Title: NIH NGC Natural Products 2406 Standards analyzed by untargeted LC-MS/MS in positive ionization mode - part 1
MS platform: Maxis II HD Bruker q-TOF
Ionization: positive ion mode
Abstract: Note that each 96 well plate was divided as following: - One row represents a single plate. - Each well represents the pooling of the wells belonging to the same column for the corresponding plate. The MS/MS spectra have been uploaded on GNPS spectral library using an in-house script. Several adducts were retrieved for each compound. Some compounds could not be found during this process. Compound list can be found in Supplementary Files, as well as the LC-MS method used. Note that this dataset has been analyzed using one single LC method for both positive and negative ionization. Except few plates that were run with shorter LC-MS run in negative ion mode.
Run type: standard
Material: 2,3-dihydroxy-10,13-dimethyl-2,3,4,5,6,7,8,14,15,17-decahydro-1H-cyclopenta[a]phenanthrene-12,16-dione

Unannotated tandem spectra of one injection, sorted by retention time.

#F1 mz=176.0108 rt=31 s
- below 10%: 77.0002; 79.0265; 105.0052; 117.0024; 118.0034; 123.0397; 134.9807; 138.9759
- 10-50%: 86.9952; 96.0014; 103.9944; 125.0124; 146.0093
- above 50% of base peak: 86.0049; 95.0108; 104.0147; 116.0078

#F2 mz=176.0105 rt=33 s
- below 10%: 77.9892; 86.9950; 87.9999; 107.0011; 108.9957; 113.0175; 136.9898
- 10-50%: 86.0045; 95.9990; 116.0078; 125.0130; 146.0087
- above 50% of base peak: 95.0101; 104.0164

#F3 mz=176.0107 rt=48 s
- below 10%: 76.9056; 76.9989; 86.0036; 96.0000; 97.0038; 117.9164; 118.9906; 125.0140; 138.9746; 146.0130; 147.0045
- 10-50%: 104.0129; 116.0058
- above 50% of base peak: 95.0098

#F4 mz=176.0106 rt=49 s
- below 10%: 82.0247; 86.9950; 94.8628; 105.1359; 106.9968; 116.0080; 118.0330; 132.9999; 146.0090
- 10-50%: 86.0056; 96.0013; 104.0138; 125.0133; 136.0316
- above 50% of base peak: 95.0071

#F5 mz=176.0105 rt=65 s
- below 10%: 94.8699; 97.9954; 146.0768
- 10-50%: 86.0078; 116.0085; 146.0084
- above 50% of base peak: 95.0090; 104.0151

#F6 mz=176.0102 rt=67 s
- 10-50%: 86.0038; 86.9790; 94.9793; 96.0067; 105.0116; 107.0028; 108.0106; 116.0041; 125.0071
- above 50% of base peak: 95.0085; 104.0169

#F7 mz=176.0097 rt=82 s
- below 10%: 138.9499
- 10-50%: 86.0047; 86.9932; 105.0040; 116.0051; 125.0085
- above 50% of base peak: 95.0097; 104.0101

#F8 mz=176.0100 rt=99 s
- below 10%: 105.0090; 107.9917
- 10-50%: 76.9966; 86.0046; 96.0071; 104.0139; 116.0063; 146.0074
- above 50% of base peak: 95.0096

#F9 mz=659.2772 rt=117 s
- below 10%: 123.0429; 145.1051; 209.1320; 239.1080
- 10-50%: 79.0219; 85.0299; 143.0849; 151.0370; 181.0999; 183.1161; 195.1158; 213.1264; 251.1458; 269.1521; 287.1654; 319.1713; 337.1764; 347.1668; 365.1736; 366.1794; 384.1869; 402.1959; 420.2073; 582.2645
- above 50% of base peak: 383.1853; 401.1978; 419.2072; 581.2611

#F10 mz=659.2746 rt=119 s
- below 10%: 420.2201
- 10-50%: 79.0205; 93.0671; 121.0651; 135.0457; 141.0706; 144.0925; 145.1021; 173.0998; 185.1331; 197.1337; 199.1104; 201.1144; 223.1109; 229.0915; 255.1378; 269.1497; 337.1855; 347.1657; 355.2012; 365.1787; 366.1809; 582.2672
- above 50% of base peak: 365.0339; 383.1826; 401.1973; 419.2052; 581.2570

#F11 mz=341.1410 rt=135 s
- 10-50%: 94.0458; 106.0730; 107.8461; 115.0569; 119.0867; 122.0347; 128.0627; 129.0662; 133.0622; 161.0603; 172.0511; 175.0721; 180.0529; 187.0690; 189.0711; 190.0741; 191.0840; 193.0597; 199.0791; 219.0796; 236.0850; 246.0986; 251.1166; 263.1177; 279.1133; 280.1010; 291.1068
- above 50% of base peak: 137.0597

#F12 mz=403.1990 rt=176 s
- below 10%: 129.0205; 163.1490; 213.0105; 245.0744; 261.1417
- 10-50%: 95.0509; 111.0089; 113.0239; 123.0089; 145.0141; 151.0014; 165.0559; 171.0307; 173.0097; 179.0001; 185.0113; 187.0275; 207.0665; 231.0161; 321.1742; 367.1761; 368.1881
- above 50% of base peak: 127.0020; 141.0194; 169.0154; 197.0088; 215.0192; 233.0309

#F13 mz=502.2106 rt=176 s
- below 10%: 168.0828; 200.0910; 201.1011; 223.0904; 240.1176; 242.0938; 254.0884; 381.1344; 439.1976
- 10-50%: 156.0814; 183.0915; 185.1096; 188.0954; 197.0697; 197.1068; 199.0856; 213.1026; 228.0746; 256.1071; 266.0915; 341.1078; 397.1306; 438.1872; 467.1895; 484.1953; 485.1960
- above 50% of base peak: 268.1080; 466.1863

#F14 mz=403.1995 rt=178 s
- 10-50%: 81.0686; 107.0134; 123.0097; 128.0098; 129.0208; 137.0569; 139.0048; 141.0190; 151.0347; 159.0323; 170.0188; 175.0254; 178.9958; 187.0247; 197.0101; 197.9971; 201.0484; 207.0646; 209.0102; 215.0215; 219.0262; 243.0529; 321.1699; 367.1772; 385.1913
- above 50% of base peak: 127.0023; 169.0142; 233.0296

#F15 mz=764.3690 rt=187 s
- 10-50%: 93.0716; 121.1019; 149.0973; 159.0797; 256.0583; 268.0584; 284.0566; 298.0683; 300.0840; 316.0851; 320.0965; 336.0834; 348.0893; 350.1053; 374.1261; 406.1286; 472.1803; 522.2104; 548.2271; 636.2943; 664.2977; 665.2919; 678.3102; 697.3250; 715.3229
- above 50% of base peak: 696.3135; 714.3267; 732.3372

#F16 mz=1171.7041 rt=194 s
- below 10%: 85.0841; 140.0710; 208.1320; 225.1581; 233.1647; 347.1962; 373.2340; 377.2050; 488.2748; 490.2914; 573.3578; 603.3671
- 10-50%: 120.0807; 172.1330; 202.1446; 283.2022; 311.1967; 313.2122; 319.2000; 341.2071; 349.2136; 372.2274; 458.2647; 572.3532; 602.3610
- above 50% of base peak: 84.0811; 571.3493; 601.3580

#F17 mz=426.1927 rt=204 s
- 10-50%: 95.0833; 105.0461; 107.0858; 119.0878; 121.1010; 122.1097; 133.1030; 159.1180; 173.1341; 229.1968; 259.2420; 261.0880; 276.1120; 294.0717; 294.1072; 304.1051; 333.1009; 336.1584; 337.1595; 338.1300; 362.1798; 363.1723; 377.2634; 380.1910; 381.1890; 389.2822; 409.1927
- above 50% of base peak: 408.1813

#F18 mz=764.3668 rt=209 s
- 10-50%: 93.0695; 121.0643; 149.0966; 159.0810; 256.0948; 284.0885; 314.1041; 350.1401; 374.0998; 378.1334; 426.1579; 442.1661; 444.1751; 522.2097; 618.2761; 636.2900; 637.2938; 646.2823; 654.3060; 664.2905; 665.2885; 678.3014; 697.3231; 715.3339; 733.3350
- above 50% of base peak: 696.3152; 714.3251; 732.3354

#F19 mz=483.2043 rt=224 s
- below 10%: 236.0732; 265.0944; 294.0781
- 10-50%: 234.0687; 240.0778; 248.0896; 252.1193; 255.0997; 261.0970; 263.1043; 275.1004; 276.1145; 279.1000; 283.0970; 291.1051; 292.1056; 306.1222; 307.0944; 319.0968; 322.1201; 337.1073; 338.1421; 353.1292; 368.1258
- above 50% of base peak: 307.1317; 337.1398; 352.1330; 383.1471

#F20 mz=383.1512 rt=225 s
- below 10%: 228.0799; 262.0967; 263.1112
- 10-50%: 211.0715; 212.0871; 248.0874; 249.0897; 255.1016; 261.0883; 264.0771; 271.0934; 276.1142; 277.0897; 279.1018; 286.1223; 291.1045; 292.1088; 293.1164; 306.1284; 308.1355; 335.0935; 337.1143; 337.1425; 353.1048; 353.1338; 368.1258
- above 50% of base peak: 307.1318; 352.1292

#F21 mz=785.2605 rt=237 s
- below 10%: 307.0648; 307.1307; 336.1315; 337.0705; 364.1254; 395.1411
- 10-50%: 335.1268; 363.1220; 394.1361
- above 50% of base peak: 393.1341

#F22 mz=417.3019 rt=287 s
- below 10%: 85.0635; 95.0854; 105.0469; 107.0468; 113.0958; 135.0448; 146.0684; 149.0595; 159.0801; 161.0617; 161.0961; 173.0937; 175.0776; 199.1056; 287.1967; 297.2194; 311.1963; 353.2821; 363.2740; 382.2825
- 10-50%: 133.0648; 145.0666; 147.0816; 157.0648; 315.2328; 381.2799; 400.2943
- above 50% of base peak: 399.2903

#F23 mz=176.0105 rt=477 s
- below 10%: 95.9970; 116.9910; 117.0585
- 10-50%: 86.0044; 86.9934; 94.9776; 97.0041; 107.0003; 116.0063; 116.1444; 125.0111
- above 50% of base peak: 95.0096; 104.0141

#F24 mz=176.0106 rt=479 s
- below 10%: 88.0104; 95.9909; 96.0079; 103.9340; 107.0025; 109.9866; 117.0030
- 10-50%: 86.0051; 104.0150; 116.0023; 125.0105
- above 50% of base peak: 95.0097
